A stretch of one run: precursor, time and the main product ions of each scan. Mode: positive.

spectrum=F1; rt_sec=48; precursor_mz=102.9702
m/z (Th)	rel. int.
71.9522	41
84.9599	999
102.9704	338

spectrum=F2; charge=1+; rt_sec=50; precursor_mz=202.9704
m/z (Th)	rel. int.
88.9527	237
106.9633	46
118.9858	46
136.9965	426
155.0072	242
164.9916	456
174.9757	55
192.9866	999
202.9707	105

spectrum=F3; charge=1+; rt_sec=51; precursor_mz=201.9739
m/z (Th)	rel. int.
84.9599	64
134.9991	85
135.9999	440
153.0096	47
154.0105	252
162.9941	67
163.9950	461
173.9792	63
190.9890	92
191.9900	999
201.9741	115

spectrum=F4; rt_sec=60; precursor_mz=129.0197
m/z (Th)	rel. int.
83.0145	77
86.9929	48
87.9935	222
100.0245	78
101.0253	877
102.0220	85
105.0034	218
106.0042	999
107.0009	100
119.0361	361
123.0139	56
124.0148	283
129.0204	582

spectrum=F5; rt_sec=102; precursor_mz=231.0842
m/z (Th)	rel. int.
133.0170	62
140.9861	150
143.0019	319
158.9968	800
161.0125	927
174.9921	58
177.0074	856
179.0227	108
186.9918	112
193.0025	52
195.0179	55
202.9859	50
205.0024	208
231.0842	999

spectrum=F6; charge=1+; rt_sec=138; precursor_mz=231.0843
m/z (Th)	rel. int.
84.9599	32
86.0967	31
138.9297	15
143.0018	97
158.9972	115
161.0122	162
162.9911	14
177.0072	128
179.0232	31
185.0293	18
186.9913	24
192.9115	20
205.0037	25
231.0842	999

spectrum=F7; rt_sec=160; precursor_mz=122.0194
m/z (Th)	rel. int.
78.9975	47
80.9453	15
94.0654	21
95.0493	16
97.0079	374
99.0035	44
104.0089	21
116.9664	165
120.0237	21
122.0195	999

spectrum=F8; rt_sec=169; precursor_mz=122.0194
m/z (Th)	rel. int.
78.9973	45
80.9452	18
94.0655	21
97.0078	365
99.0036	34
104.0087	19
105.0701	17
116.9664	165
120.0240	22
122.0195	999

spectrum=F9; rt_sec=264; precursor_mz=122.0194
m/z (Th)	rel. int.
78.9974	41
80.9453	18
94.0655	24
97.0078	399
99.0034	50
104.0088	19
105.0702	19
116.9664	159
120.0240	21
122.0195	999

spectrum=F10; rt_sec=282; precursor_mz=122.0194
m/z (Th)	rel. int.
78.9974	51
80.9453	17
94.0653	21
97.0078	409
99.0035	53
105.0699	17
116.9664	166
120.0240	23
122.0195	999

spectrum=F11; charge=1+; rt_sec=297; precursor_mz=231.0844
m/z (Th)	rel. int.
72.0811	52
86.0968	40
102.9704	35
120.9810	41
143.0026	34
161.0129	135
182.9610	45
192.9114	34
207.9722	55
210.9563	45
231.0841	999

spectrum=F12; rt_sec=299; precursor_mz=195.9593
m/z (Th)	rel. int.
81.0338	42
93.0703	120
135.0444	54
136.0477	112
137.0480	63
150.0907	56
154.9323	51
168.1025	48
172.9424	602
178.0867	49
190.9534	999
190.9853	44
195.9595	41

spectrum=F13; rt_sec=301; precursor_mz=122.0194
m/z (Th)	rel. int.
78.9973	45
94.0653	28
97.0078	390
99.0034	49
104.0089	18
105.0700	17
116.9663	164
122.0195	999

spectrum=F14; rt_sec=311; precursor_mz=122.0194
m/z (Th)	rel. int.
78.9974	45
79.0182	18
80.9452	16
94.0654	19
97.0078	365
99.0035	36
104.0088	21
105.0701	16
116.9664	138
122.0195	999

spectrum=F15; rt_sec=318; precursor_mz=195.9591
m/z (Th)	rel. int.
93.0702	99
135.0443	52
136.0478	113
137.0477	58
137.0599	45
150.0918	48
154.9324	50
172.9426	564
178.0869	45
190.9535	999
190.9849	41
192.9633	41
195.9590	72

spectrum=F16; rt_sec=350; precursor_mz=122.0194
m/z (Th)	rel. int.
78.9974	46
94.0653	24
97.0078	391
99.0037	41
104.0087	20
105.0699	17
116.9664	159
120.0238	17
122.0194	999

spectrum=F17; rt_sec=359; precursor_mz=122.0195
m/z (Th)	rel. int.
78.9974	36
94.0654	20
97.0078	363
99.0034	42
104.0090	17
116.9665	140
120.0240	18
122.0195	999

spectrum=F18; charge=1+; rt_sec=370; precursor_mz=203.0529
m/z (Th)	rel. int.
82.0759	13
84.9601	18
86.0967	18
100.0245	103
113.0054	14
118.0349	21
148.9776	21
162.9909	16
178.1192	16
192.9114	117
197.9926	21
203.0531	999

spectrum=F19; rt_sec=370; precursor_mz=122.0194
m/z (Th)	rel. int.
78.9974	49
94.0652	23
97.0078	393
99.0035	41
104.0088	16
116.9663	152
120.0239	23
122.0195	999

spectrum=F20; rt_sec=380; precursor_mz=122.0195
m/z (Th)	rel. int.
78.9974	54
80.9453	22
94.0653	20
97.0079	389
99.0035	50
105.0703	16
116.9664	169
120.0237	20
122.0195	999

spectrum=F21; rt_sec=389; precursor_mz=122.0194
m/z (Th)	rel. int.
78.9974	45
80.9454	18
94.0651	24
97.0079	380
99.0033	45
116.9664	170
120.0237	24
122.0195	999

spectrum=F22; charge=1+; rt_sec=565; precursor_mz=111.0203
m/z (Th)	rel. int.
87.0043	75
88.0044	999
97.0097	617

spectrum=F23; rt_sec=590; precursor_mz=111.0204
m/z (Th)	rel. int.
87.0043	88
88.0044	999
97.0097	643

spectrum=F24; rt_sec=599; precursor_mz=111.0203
m/z (Th)	rel. int.
87.0042	73
88.0044	999
97.0097	651

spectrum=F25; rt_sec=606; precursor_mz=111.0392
m/z (Th)	rel. int.
87.0042	78
88.0044	999
97.0097	648

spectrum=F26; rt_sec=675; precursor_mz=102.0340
m/z (Th)	rel. int.
70.0130	148
74.9757	74
79.0182	999
88.0234	519

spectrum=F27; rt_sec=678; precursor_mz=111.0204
m/z (Th)	rel. int.
87.0043	57
88.0045	999
97.0097	648

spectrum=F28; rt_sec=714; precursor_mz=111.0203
m/z (Th)	rel. int.
87.0042	56
88.0044	999
97.0097	659

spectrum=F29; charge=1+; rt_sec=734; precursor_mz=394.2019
m/z (Th)	rel. int.
318.1130	248
346.1443	71
361.1680	547
376.1915	999
394.2022	612

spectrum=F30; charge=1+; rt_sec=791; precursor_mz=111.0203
m/z (Th)	rel. int.
87.0043	76
88.0044	999
93.0699	40
97.0097	653

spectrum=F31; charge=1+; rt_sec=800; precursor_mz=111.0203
m/z (Th)	rel. int.
87.0042	108
88.0044	999
93.0700	44
97.0097	725

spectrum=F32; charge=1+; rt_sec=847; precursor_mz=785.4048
m/z (Th)	rel. int.
86.0966	183
125.0001	109
184.0737	999
185.0774	228
186.0786	105
649.2807	54
741.4125	48
785.4042	418

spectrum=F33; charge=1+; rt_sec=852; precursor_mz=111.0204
m/z (Th)	rel. int.
87.0043	78
88.0045	999
93.0699	69
97.0097	779
106.0151	60

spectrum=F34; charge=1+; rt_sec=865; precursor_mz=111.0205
m/z (Th)	rel. int.
70.0656	42
87.0042	44
88.0045	999
93.0699	107
95.0498	42
97.0097	821
106.0150	42

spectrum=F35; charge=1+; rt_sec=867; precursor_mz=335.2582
m/z (Th)	rel. int.
79.0545	405
81.0702	771
91.0545	224
93.0702	493
95.0857	786
105.0702	181
107.0858	323
109.1016	401
119.0858	179
121.1011	323
131.0858	109
133.1014	86
135.1174	99
335.2609	999

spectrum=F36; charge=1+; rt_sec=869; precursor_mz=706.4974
m/z (Th)	rel. int.
147.1172	42
251.0471	97
327.0785	961
383.1416	546
439.2040	722
495.2668	999
551.3300	593
607.3925	836
663.4555	474

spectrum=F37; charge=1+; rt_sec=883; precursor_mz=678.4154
m/z (Th)	rel. int.
137.9539	61
279.0613	108
338.0995	115
383.9246	61
542.2873	113
678.4150	999

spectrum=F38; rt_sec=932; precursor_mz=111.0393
m/z (Th)	rel. int.
88.0044	999
97.0097	661

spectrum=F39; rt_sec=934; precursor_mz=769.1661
m/z (Th)	rel. int.
270.0522	51
315.0497	195
316.0580	41
329.0654	75
331.0815	999
527.1554	246

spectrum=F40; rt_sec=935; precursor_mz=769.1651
m/z (Th)	rel. int.
270.0528	51
315.0498	196
329.0660	65
331.0815	999
527.1554	208

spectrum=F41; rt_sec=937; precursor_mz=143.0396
m/z (Th)	rel. int.
70.0129	79
78.9974	60
79.0182	534
84.9599	47
88.0233	354
97.0078	466
102.0131	51
120.0238	999
138.0342	48

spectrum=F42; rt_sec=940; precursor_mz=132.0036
m/z (Th)	rel. int.
72.9375	302
86.0966	143
88.0044	332
89.0021	159
90.9033	83
90.9478	235
97.0089	360
98.0073	117
99.0034	604
108.9584	111
113.9638	164
115.9642	107
122.0194	999

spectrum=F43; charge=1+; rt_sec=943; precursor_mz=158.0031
m/z (Th)	rel. int.
78.9973	77
97.0078	683
106.9921	299
125.0027	999

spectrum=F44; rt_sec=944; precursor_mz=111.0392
m/z (Th)	rel. int.
79.0181	47
83.0495	45
87.0043	75
88.0044	999
97.0097	707

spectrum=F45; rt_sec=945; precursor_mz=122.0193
m/z (Th)	rel. int.
70.0130	112
78.9973	57
79.0182	716
80.9315	52
88.0233	506
97.0078	402
97.0285	29
98.9418	34
99.0034	47
100.0245	37
116.9663	60
120.0238	38
122.0194	999

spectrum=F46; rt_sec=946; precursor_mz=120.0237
m/z (Th)	rel. int.
78.9973	97
96.9413	42
97.0078	999
102.0132	42
102.0915	164
120.0238	852

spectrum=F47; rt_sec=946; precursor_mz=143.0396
m/z (Th)	rel. int.
78.9973	56
79.0182	114
88.0233	77
97.0078	477
102.0132	54
120.0238	999

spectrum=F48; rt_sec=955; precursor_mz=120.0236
m/z (Th)	rel. int.
78.9973	117
97.0078	999
102.0132	44
102.0915	101
120.0238	857

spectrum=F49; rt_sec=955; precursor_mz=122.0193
m/z (Th)	rel. int.
70.0130	20
78.9973	52
79.0182	183
80.9315	29
88.0234	133
97.0078	418
98.9418	24
99.0036	46
100.0246	19
116.9663	61
120.0238	21
122.0194	999

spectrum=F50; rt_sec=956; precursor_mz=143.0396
m/z (Th)	rel. int.
78.9973	49
79.0181	245
88.0233	176
97.0078	460
102.0132	51
120.0238	999

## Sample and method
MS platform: Q Exactive
Sample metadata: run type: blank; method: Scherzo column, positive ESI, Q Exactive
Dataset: Tomato Endophyte Positive Mode
Tags: Tomato, Endophyte
